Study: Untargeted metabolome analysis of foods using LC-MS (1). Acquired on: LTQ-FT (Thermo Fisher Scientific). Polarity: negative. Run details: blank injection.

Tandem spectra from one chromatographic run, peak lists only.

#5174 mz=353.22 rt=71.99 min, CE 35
strong (>30%): 335.25
medium (5-30%): 259.32 337.30
weak (<5%): 271.18 285.02 309.26 317.11

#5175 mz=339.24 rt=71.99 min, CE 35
strong (>30%): 321.33
medium (5-30%): 183.25 295.12 323.27
weak (<5%): 275.27 303.14

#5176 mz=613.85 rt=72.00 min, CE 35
strong (>30%): 476.98 532.99 567.48 578.14 595.28 596.29
medium (5-30%): 476.03 481.67 499.66 516.41 544.69 546.36 568.14 568.96

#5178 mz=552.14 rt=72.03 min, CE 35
strong (>30%): 221.89 456.16 516.22
medium (5-30%): 201.83 203.86 219.96 221.17 404.08 454.16 506.09 508.28 514.18 515.18 533.83

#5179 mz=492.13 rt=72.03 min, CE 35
strong (>30%): 454.16 456.35
medium (5-30%): 445.29 455.24
weak (<5%): 345.16 446.14 447.65

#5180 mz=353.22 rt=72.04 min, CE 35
strong (>30%): 335.21
medium (5-30%): 317.24 337.28
weak (<5%): 183.06 257.27 259.15 295.14 309.18

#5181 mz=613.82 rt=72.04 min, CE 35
strong (>30%): 539.72 545.31 555.96 567.17 568.16 576.57 585.56 595.05
medium (5-30%): 377.13 410.94 525.10 550.21 570.55 595.70

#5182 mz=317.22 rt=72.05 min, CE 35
strong (>30%): 299.23

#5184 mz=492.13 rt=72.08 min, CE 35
strong (>30%): 456.21
medium (5-30%): 445.45 448.00 454.25 455.36 457.24 474.27
weak (<5%): 446.42 477.06

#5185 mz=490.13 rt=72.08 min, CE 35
strong (>30%): 454.23
medium (5-30%): 443.52 452.25 453.60 471.79
weak (<5%): 444.23 446.16 481.88

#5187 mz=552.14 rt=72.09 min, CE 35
strong (>30%): 221.80 456.33 516.14
medium (5-30%): 201.96 203.89 219.77 455.18 460.18 514.16 515.38 533.55
weak (<5%): 280.26 366.82 484.14

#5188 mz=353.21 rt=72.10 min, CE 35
strong (>30%): 335.26
medium (5-30%): 241.37 309.30 317.12 337.38
weak (<5%): 259.31 291.36 293.43 315.01 316.12 336.63

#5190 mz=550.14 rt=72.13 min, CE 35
strong (>30%): 219.84 454.30 514.28
medium (5-30%): 201.81 531.88
weak (<5%): 166.92 358.13 461.68 481.81 496.10 503.64 504.36 506.12 532.78

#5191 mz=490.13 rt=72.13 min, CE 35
strong (>30%): 454.22
medium (5-30%): 472.26
weak (<5%): 444.17 446.24 455.32

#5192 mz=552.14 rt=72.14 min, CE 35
strong (>30%): 219.84 221.89 456.31 514.25 516.18
medium (5-30%): 203.97 221.00 453.99 455.36 491.40 505.11 515.40 529.31 534.43

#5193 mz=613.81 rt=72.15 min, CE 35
strong (>30%): 436.97 544.97 546.21 553.82 567.05 568.13 577.05 578.07 591.55 594.70 595.41 604.10
medium (5-30%): 569.16 596.21

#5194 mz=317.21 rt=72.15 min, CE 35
strong (>30%): 299.35
weak (<5%): 271.03 301.32

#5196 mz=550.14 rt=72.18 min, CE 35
strong (>30%): 219.84 454.32 514.12
medium (5-30%): 201.82 431.30 453.68 460.42 504.02 506.47 532.10 535.58
weak (<5%): 344.13 477.21 534.73

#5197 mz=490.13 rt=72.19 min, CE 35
strong (>30%): 454.19
weak (<5%): 455.30

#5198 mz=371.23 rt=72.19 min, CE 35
strong (>30%): 353.23
medium (5-30%): 299.08 325.14 327.24 335.23 355.37
weak (<5%): 301.40 310.98

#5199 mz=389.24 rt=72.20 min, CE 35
strong (>30%): 371.19
medium (5-30%): 233.06 253.16 261.22 275.23 289.27 293.08 311.33 329.33 339.20 343.16 347.06 372.00 373.40

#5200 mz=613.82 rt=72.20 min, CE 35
strong (>30%): 546.20 561.28 569.66 577.97 585.80 596.05 598.85
medium (5-30%): 203.90 469.28 520.22 568.07 574.01 595.37 604.13

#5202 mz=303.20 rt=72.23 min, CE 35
strong (>30%): 285.33

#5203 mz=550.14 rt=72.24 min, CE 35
strong (>30%): 219.94 454.19 514.24
medium (5-30%): 201.67 512.69 513.60 518.17 532.41
weak (<5%): 496.13 504.23 506.47 531.34

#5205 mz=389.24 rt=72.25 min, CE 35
strong (>30%): 371.38
medium (5-30%): 173.14 183.11 199.01 247.06 259.15 261.14 275.30 287.34 289.23 307.80 343.36 353.15 372.46

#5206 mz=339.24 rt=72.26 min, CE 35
strong (>30%): 321.25
medium (5-30%): 183.03 295.17 303.03 322.04 323.21
weak (<5%): 183.92 302.31

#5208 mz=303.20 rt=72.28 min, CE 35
strong (>30%): 285.22

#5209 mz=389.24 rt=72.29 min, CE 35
strong (>30%): 342.88 371.23
medium (5-30%): 159.14 185.06 200.93 233.17 243.12 275.64 287.41 289.19 327.64 329.18 353.21 373.25

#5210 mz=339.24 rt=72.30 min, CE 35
strong (>30%): 321.37
medium (5-30%): 183.06 295.24 323.39
weak (<5%): 197.93 303.01

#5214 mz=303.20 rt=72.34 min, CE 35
strong (>30%): 285.32

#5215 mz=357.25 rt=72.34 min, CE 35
strong (>30%): 339.26
medium (5-30%): 313.34 323.34 341.33
weak (<5%): 271.12 311.07 315.28

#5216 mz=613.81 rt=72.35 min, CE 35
strong (>30%): 567.00 575.36 578.06 595.01 596.18
medium (5-30%): 214.71 219.11 281.95 509.45 545.78 554.93 566.25 568.16 577.26

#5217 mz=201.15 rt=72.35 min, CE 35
strong (>30%): 58.77 139.09 155.08 156.75 183.17 185.23
medium (5-30%): 86.97 92.97 128.96 130.22 141.02 153.07 165.03 174.15

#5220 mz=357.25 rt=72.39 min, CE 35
strong (>30%): 339.38
medium (5-30%): 313.19 323.25 341.31
weak (<5%): 285.30 299.20 321.01

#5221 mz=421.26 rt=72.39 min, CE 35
strong (>30%): 325.49 353.18 357.36 375.36 403.31
medium (5-30%): 329.20 334.02 359.29 362.83 373.20 374.74 377.43 386.10 404.16

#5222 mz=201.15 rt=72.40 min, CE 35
strong (>30%): 58.82 157.00 182.99
medium (5-30%): 72.93 92.88 99.05 135.13 139.06 155.11 172.91 185.16 185.97
weak (<5%): 100.97 183.80

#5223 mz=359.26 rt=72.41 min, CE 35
strong (>30%): 341.24
medium (5-30%): 313.22 323.29 343.50

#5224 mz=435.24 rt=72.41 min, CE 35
strong (>30%): 286.16 321.27 353.18 389.23 389.87 399.30 400.23 417.39 419.28
medium (5-30%): 259.32 323.41 371.78 391.23 397.17

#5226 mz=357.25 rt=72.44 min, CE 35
strong (>30%): 339.29
medium (5-30%): 313.22 323.30 341.33
weak (<5%): 243.24 257.07 271.08

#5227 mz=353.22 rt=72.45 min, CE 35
strong (>30%): 335.26
medium (5-30%): 259.24 317.12 336.21 337.22
weak (<5%): 257.34 280.88 297.18 309.17

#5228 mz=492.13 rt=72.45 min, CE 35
strong (>30%): 454.25 456.20
medium (5-30%): 404.10 445.43 455.25 457.13
weak (<5%): 200.95 271.03 345.08 352.23 394.28 447.00 474.23 474.94

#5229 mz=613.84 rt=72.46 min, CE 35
strong (>30%): 463.40
medium (5-30%): 358.33 415.53 512.23 517.32 519.20 546.02

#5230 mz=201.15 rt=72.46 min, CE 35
strong (>30%): 58.97 183.09
medium (5-30%): 95.08 130.77 133.14 139.09 155.06 156.91 165.10 185.02
weak (<5%): 75.01 93.03 113.10 141.06

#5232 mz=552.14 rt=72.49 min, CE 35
strong (>30%): 203.83 221.85 455.33 456.39 514.15 515.85
medium (5-30%): 281.87 460.21 505.63 507.82 516.49 533.34 533.95 543.20

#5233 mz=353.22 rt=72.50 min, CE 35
strong (>30%): 335.32
medium (5-30%): 259.36 285.17 317.23 337.21
weak (<5%): 307.14 309.25 325.27

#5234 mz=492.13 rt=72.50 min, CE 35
strong (>30%): 454.22 456.19
medium (5-30%): 445.48 473.57
weak (<5%): 396.46 407.18 446.54 456.95 474.43

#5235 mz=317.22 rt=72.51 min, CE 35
strong (>30%): 299.25

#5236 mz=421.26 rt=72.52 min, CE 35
strong (>30%): 325.29 331.37 339.44 357.40 377.21 386.18 403.22
medium (5-30%): 180.98 265.38 343.45 363.30 375.02 376.41 378.04

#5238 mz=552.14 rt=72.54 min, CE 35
strong (>30%): 221.88 456.38 514.19 515.76
medium (5-30%): 203.91 219.81 271.00 454.69 455.63 460.42 505.92 507.14 516.45 534.14

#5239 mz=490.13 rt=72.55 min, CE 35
strong (>30%): 454.17
weak (<5%): 446.33 452.25 472.54

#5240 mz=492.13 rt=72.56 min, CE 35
strong (>30%): 454.22 456.24
medium (5-30%): 445.36 446.30 455.17 473.43 474.22
weak (<5%): 344.96 457.23

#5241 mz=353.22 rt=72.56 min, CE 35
strong (>30%): 335.23
medium (5-30%): 259.30 309.28 337.14
weak (<5%): 257.28 283.24 316.95

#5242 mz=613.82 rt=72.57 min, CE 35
strong (>30%): 428.32 434.25 499.32 516.10 517.55 555.60 557.53 567.22 568.11 574.83 577.15 578.21 594.52 595.49

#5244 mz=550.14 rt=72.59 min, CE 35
strong (>30%): 219.86 454.21 514.07
medium (5-30%): 201.88 502.81 532.24
weak (<5%): 201.20 217.98 266.90 437.25 504.00 508.59 521.50 531.35

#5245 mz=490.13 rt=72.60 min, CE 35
strong (>30%): 454.19
medium (5-30%): 444.41 452.24 455.29
weak (<5%): 443.54 472.16

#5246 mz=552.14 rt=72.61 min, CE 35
strong (>30%): 221.90 456.22 514.26 516.17
medium (5-30%): 201.89 203.86 219.77 221.07 455.25 505.44 506.26 507.46 515.30 536.75

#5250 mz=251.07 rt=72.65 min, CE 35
strong (>30%): 251.11
medium (5-30%): 207.20 208.23 209.24 214.87 223.18 233.17
weak (<5%): 98.86 148.93 195.20 200.61 205.03 221.64 222.38

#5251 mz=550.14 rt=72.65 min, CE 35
strong (>30%): 219.88 454.22 514.13
medium (5-30%): 201.72 503.89 531.35 532.29
weak (<5%): 221.97 426.13 453.16 476.46 488.36

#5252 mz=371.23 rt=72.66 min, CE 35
strong (>30%): 353.20
medium (5-30%): 327.16 335.28
weak (<5%): 283.23 325.29 355.30 362.44

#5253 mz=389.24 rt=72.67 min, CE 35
strong (>30%): 371.26
medium (5-30%): 219.31 261.32 275.23 301.04 303.32 321.21 345.41 346.57 353.43 354.33 372.27 373.42 380.99
